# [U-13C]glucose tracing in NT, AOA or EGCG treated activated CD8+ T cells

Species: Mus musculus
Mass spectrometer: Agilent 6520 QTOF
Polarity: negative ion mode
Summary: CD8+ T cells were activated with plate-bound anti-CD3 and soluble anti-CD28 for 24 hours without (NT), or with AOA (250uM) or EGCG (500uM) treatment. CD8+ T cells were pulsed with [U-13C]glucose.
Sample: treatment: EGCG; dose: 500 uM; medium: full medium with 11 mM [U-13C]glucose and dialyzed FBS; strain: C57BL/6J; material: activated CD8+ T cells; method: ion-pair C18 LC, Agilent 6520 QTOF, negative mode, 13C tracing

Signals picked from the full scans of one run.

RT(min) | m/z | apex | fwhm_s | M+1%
6.31 | 820.808 | 3.3e3 | 2 | -
6.31 | 888.794 | 2.5e3 | 2 | -
6.31 | 1024.766 | 1.6e3 | 1 | 46
6.31 | 154.974 | 1.2e3 | 3 | -
6.32 | 758.787 | 4.5e3 | 2 | -
6.32 | 826.774 | 2.9e3 | 2 | -
6.32 | 480.870 | 1.8e3 | 4 | -
6.32 | 894.761 | 1.7e3 | 3 | -
6.32 | 244.897 | 1.5e3 | 3 | -
6.32 | 619.829 | 1.5e3 | 2 | 44
6.32 | 878.752 | 1.4e3 | 2 | -
6.32 | 582.854 | 1.4e3 | 1 | -
6.32 | 687.816 | 1.2e3 | 2 | -
6.32 | 622.810 | 2.3e3 | 2 | -
6.32 | 585.834 | 1.7e3 | 2 | -
6.32 | 540.846 | 1.6e3 | 1 | -
6.32 | 653.821 | 1.5e3 | 2 | 53
6.32 | 312.885 | 1.4e3 | 4 | -
6.32 | 832.740 | 2.8e3 | 3 | -
6.32 | 884.716 | 2.8e3 | 1 | -
6.32 | 136.983 | 2.4e3 | 7 | -
6.32 | 900.725 | 2.0e3 | 3 | -
6.32 | 727.776 | 1.4e3 | 2 | -
6.32 | 590.795 | 1.3e3 | 2 | -
6.32 | 551.840 | 1.2e3 | 2 | -
6.33 | 442.873 | 3.2e3 | 7 | -
6.33 | 300.932 | 3.0e3 | 7 | -
6.33 | 764.752 | 2.2e3 | 3 | -
6.33 | 86.986 | 2.1e3 | 7 | -
6.33 | 614.804 | 1.8e3 | 2 | -
6.33 | 656.804 | 1.5e3 | 3 | -
6.33 | 974.679 | 1.4e3 | 3 | -
6.33 | 648.802 | 1.2e3 | 2 | -
6.33 | 654.771 | 1.2e3 | 1 | -
6.33 | 906.693 | 1.9e3 | 4 | -
6.33 | 186.939 | 1.9e3 | 7 | -
6.33 | 583.794 | 1.5e3 | 6 | -
6.33 | 588.816 | 1.3e3 | 3 | -
6.33 | 730.764 | 1.2e3 | 4 | -
6.34 | 952.695 | 1.9e3 | 4 | -
6.34 | 693.786 | 1.4e3 | 2 | -
6.34 | 659.790 | 1.3e3 | 3 | -
6.34 | 154.971 | 1.3e3 | 5 | -
6.34 | 651.785 | 1.2e3 | 5 | -
6.34 | 586.784 | 1.2e3 | 2 | -
6.34 | 748.737 | 4.1e3 | 5 | -
6.34 | 722.757 | 1.1e3 | 2 | -
6.34 | 546.815 | 1.7e3 | 5 | -
6.34 | 100.030 | 1.4e3 | 3 | -
6.35 | 230.077 | 2.2e3 | 4 | -
6.35 | 379.144 | 2.0e3 | 3 | -
6.35 | 654.762 | 1.5e3 | 4 | -
6.35 | 1026.648 | 1.2e3 | 6 | -
6.35 | 90.019 | 1.1e3 | 4 | -
6.35 | 136.051 | 3.4e3 | 4 | -
6.35 | 890.679 | 2.8e3 | 6 | -
6.35 | 89.042 | 1.8e3 | 4 | -
6.36 | 154.062 | 2.6e3 | 3 | -
6.36 | 110.045 | 2.1e3 | 2 | -
6.36 | 282.049 | 1.3e3 | 3 | -
6.36 | 298.065 | 2.6e3 | 4 | -
6.36 | 285.052 | 1.2e3 | 3 | -
6.36 | 277.134 | 4.0e3 | 2 | -
6.36 | 159.037 | 2.0e3 | 2 | -
6.36 | 224.015 | 1.9e3 | 1 | -
6.36 | 584.813 | 1.2e3 | 6 | -
6.37 | 214.933 | 4.0e3 | 8 | -
6.37 | 275.119 | 1.2e3 | 2 | -
6.37 | 156.028 | 3.2e3 | 2 | -
6.38 | 868.697 | 2.4e3 | 6 | -
6.38 | 543.835 | 1.2e3 | 1 | -
6.38 | 617.786 | 1.5e3 | 3 | -
6.38 | 754.702 | 2.1e3 | 5 | -
6.38 | 575.787 | 2.1e3 | 3 | -
6.38 | 601.775 | 1.4e3 | 2 | -
6.38 | 504.813 | 1.3e3 | 3 | -
6.38 | 572.804 | 1.3e3 | 5 | -
6.39 | 612.763 | 3.1e3 | 5 | -
6.39 | 496.807 | 2.8e3 | 3 | -
6.39 | 288.887 | 2.5e3 | 7 | -
6.39 | 541.792 | 2.4e3 | 3 | -
6.39 | 646.756 | 2.0e3 | 3 | -
6.39 | 638.752 | 1.9e3 | 3 | -
6.39 | 590.783 | 1.8e3 | 4 | -
6.39 | 688.759 | 1.7e3 | 6 | -
6.39 | 643.774 | 1.6e3 | 3 | -
6.39 | 146.946 | 1.5e3 | 7 | -
6.39 | 791.685 | 1.4e3 | 3 | -
6.39 | 709.728 | 1.2e3 | 3 | -
6.39 | 725.736 | 1.1e3 | 4 | -
6.39 | 874.664 | 2.2e3 | 5 | -
6.39 | 568.795 | 2.1e3 | 5 | -
6.39 | 604.757 | 1.8e3 | 4 | -
6.39 | 649.745 | 1.7e3 | 4 | -
6.39 | 724.722 | 1.7e3 | 2 | -
6.39 | 530.800 | 1.6e3 | 3 | -
6.39 | 717.732 | 1.4e3 | 2 | -
6.39 | 726.758 | 1.2e3 | 6 | -
6.39 | 746.699 | 1.2e3 | 1 | -
6.40 | 664.739 | 3.3e3 | 4 | -
